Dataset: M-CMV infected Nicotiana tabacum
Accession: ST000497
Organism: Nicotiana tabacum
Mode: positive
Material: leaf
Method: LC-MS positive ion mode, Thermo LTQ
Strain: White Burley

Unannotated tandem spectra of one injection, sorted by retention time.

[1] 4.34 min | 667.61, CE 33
33-100%: 439.36; 469.37
8-33%: 440.25; 441.33; 467.46; 470.47
0-8%: 442.29; 505.43

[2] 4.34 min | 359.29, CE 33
33-100%: 313.17
8-33%: 312.30; 314.20; 317.26
0-8%: 316.22; 318.27

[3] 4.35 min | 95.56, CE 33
33-100%: 94.86; 95.76

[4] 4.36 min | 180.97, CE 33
33-100%: 132.98; 133.96; 163.07
8-33%: 132.08; 135.07
0-8%: 149.00; 161.04; 162.00; 164.16

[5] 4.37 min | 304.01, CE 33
33-100%: 286.87
8-33%: 135.04; 199.04; 285.33
0-8%: 111.07; 133.95; 177.02; 247.20

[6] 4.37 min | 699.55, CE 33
33-100%: 667.57
8-33%: 439.39; 469.46; 471.37; 668.53
0-8%: 303.21; 441.45; 470.41; 501.50

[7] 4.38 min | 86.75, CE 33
33-100%: 86.87
0-8%: 69.06

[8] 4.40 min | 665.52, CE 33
33-100%: 439.23; 467.34
8-33%: 440.34; 468.51
0-8%: 503.51

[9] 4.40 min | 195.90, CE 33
33-100%: 163.84
8-33%: 162.95
0-8%: 134.09; 134.97; 168.09; 177.00; 178.09; 178.98; 181.68

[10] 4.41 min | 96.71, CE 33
33-100%: 95.91; 96.89

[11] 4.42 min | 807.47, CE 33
33-100%: 613.37; 645.33; 775.50
8-33%: 684.42
0-8%: 490.37; 492.44; 522.45; 652.40; 774.88

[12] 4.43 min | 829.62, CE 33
33-100%: 797.51; 798.53
0-8%: 675.55; 676.54; 753.62

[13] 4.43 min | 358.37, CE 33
33-100%: 342.38; 343.40
8-33%: 237.18; 251.21; 344.49
0-8%: 222.17; 238.09; 252.28; 313.48; 314.35; 315.45

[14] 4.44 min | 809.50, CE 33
33-100%: 646.39; 775.52; 776.49
8-33%: 613.43; 614.40; 645.49; 685.39; 777.49
0-8%: 615.40; 647.42; 652.41; 653.38; 684.39

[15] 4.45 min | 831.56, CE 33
33-100%: 797.59; 798.54
8-33%: 799.55
0-8%: 697.72; 800.50

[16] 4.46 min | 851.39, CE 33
33-100%: 819.42; 820.45
8-33%: 831.41
0-8%: 669.55; 775.38; 776.52; 832.55

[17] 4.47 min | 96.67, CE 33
33-100%: 96.90
0-8%: 69.00

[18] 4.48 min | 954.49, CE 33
33-100%: 792.43
8-33%: 627.44; 639.63; 831.52
0-8%: 639.02; 669.55; 760.53; 793.55; 922.55

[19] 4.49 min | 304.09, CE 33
33-100%: 286.87
8-33%: 199.07; 285.27
0-8%: 111.06; 267.21

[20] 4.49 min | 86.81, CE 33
33-100%: 86.90
0-8%: 69.00

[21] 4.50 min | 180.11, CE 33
33-100%: 133.02; 134.04; 163.07
8-33%: 131.94; 135.01; 160.93; 162.01
0-8%: 148.07; 151.03; 160.23; 180.10

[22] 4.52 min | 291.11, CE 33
33-100%: 167.02
8-33%: 233.11; 273.22
0-8%: 108.97; 137.05; 197.20; 207.14; 255.28; 272.33

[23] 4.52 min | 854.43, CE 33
33-100%: 459.38; 477.39; 603.45; 621.61; 639.45
8-33%: 441.49; 495.65; 573.68; 585.52; 638.72; 765.36; 783.38; 801.51; 821.24
0-8%: 267.34; 285.24; 367.30; 385.39; 403.54; 429.47; 433.39; 475.50; 494.99; 543.47; 567.70; 673.21; 691.35; 692.45; 730.48; 800.56; 819.17; 820.42; 822.50; 834.61; 835.58; 836.63

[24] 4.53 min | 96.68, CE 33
33-100%: 95.89; 96.94

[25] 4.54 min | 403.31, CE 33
33-100%: 234.18; 357.32; 385.25
8-33%: 190.12; 233.55; 235.25; 313.31; 356.41; 358.30; 359.37; 384.35; 386.19
0-8%: 191.08; 208.13; 216.12; 312.29; 314.35; 339.16; 360.42

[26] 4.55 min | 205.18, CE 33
33-100%: 186.16; 187.13
8-33%: 170.07
0-8%: 149.20; 168.91; 172.93; 187.96

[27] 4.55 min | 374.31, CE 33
33-100%: 357.03
8-33%: 235.04
0-8%: 253.16; 339.14

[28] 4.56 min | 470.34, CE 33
33-100%: 453.35

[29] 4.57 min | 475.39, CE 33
33-100%: 347.14; 431.37; 456.43; 457.49
8-33%: 198.18; 209.28; 215.16; 217.92; 241.49; 277.08; 300.24; 301.27; 316.69; 324.40; 328.11; 380.58; 382.37; 386.07; 387.31; 393.06; 405.31; 414.61; 415.96; 428.14; 429.27; 432.26; 436.53; 439.35; 443.16; 444.56; 445.45; 458.56; 464.80
0-8%: 145.03; 345.54; 377.41

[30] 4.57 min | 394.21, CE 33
33-100%: 209.15; 377.17
8-33%: 191.16

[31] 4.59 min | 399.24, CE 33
33-100%: 198.28; 339.34; 380.49; 381.39
8-33%: 199.19; 272.30; 281.22; 293.39; 309.26; 340.32; 363.30; 366.28; 382.48
0-8%: 237.12; 256.59; 260.15; 273.30; 275.22; 282.45; 299.47; 308.57; 310.07; 311.05; 324.28; 327.30; 338.40; 344.78; 351.39; 352.24; 353.21; 354.30; 355.38; 362.26; 367.19; 379.39; 388.63

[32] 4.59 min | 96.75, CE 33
33-100%: 95.88; 96.94

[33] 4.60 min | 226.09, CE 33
33-100%: 209.16

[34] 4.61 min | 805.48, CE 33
33-100%: 643.39
8-33%: 611.37; 642.78
0-8%: 641.49; 773.44

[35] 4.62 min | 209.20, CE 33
33-100%: 133.00; 133.99; 134.95
0-8%: 136.06

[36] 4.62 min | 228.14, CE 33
33-100%: 210.15
0-8%: 211.21

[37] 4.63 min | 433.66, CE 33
33-100%: 397.46; 415.34; 416.37
8-33%: 225.22; 232.14; 293.25; 306.44; 351.48; 379.34; 387.29; 388.27; 389.27; 390.45; 398.40; 400.30; 401.17; 414.41
0-8%: 155.07; 163.14; 241.17; 271.37; 289.26; 294.31; 297.13; 307.46; 312.28; 313.45; 322.97; 354.35; 361.14; 375.38; 378.66; 386.40; 408.28; 417.12; 424.17

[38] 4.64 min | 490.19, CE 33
33-100%: 473.36

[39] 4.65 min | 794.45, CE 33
33-100%: 511.50; 757.56; 778.76; 783.04
8-33%: 439.48; 512.46; 608.58; 707.57; 746.26; 747.20; 748.49; 752.54; 753.19; 758.45; 761.59; 773.81; 774.73; 775.89; 776.69; 777.72; 779.74; 783.94
0-8%: 414.40; 631.34; 708.54; 714.39; 729.81; 730.85; 741.83; 749.19; 750.12; 754.26; 759.18; 760.54; 762.27; 772.76

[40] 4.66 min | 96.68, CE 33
33-100%: 96.94
0-8%: 69.00
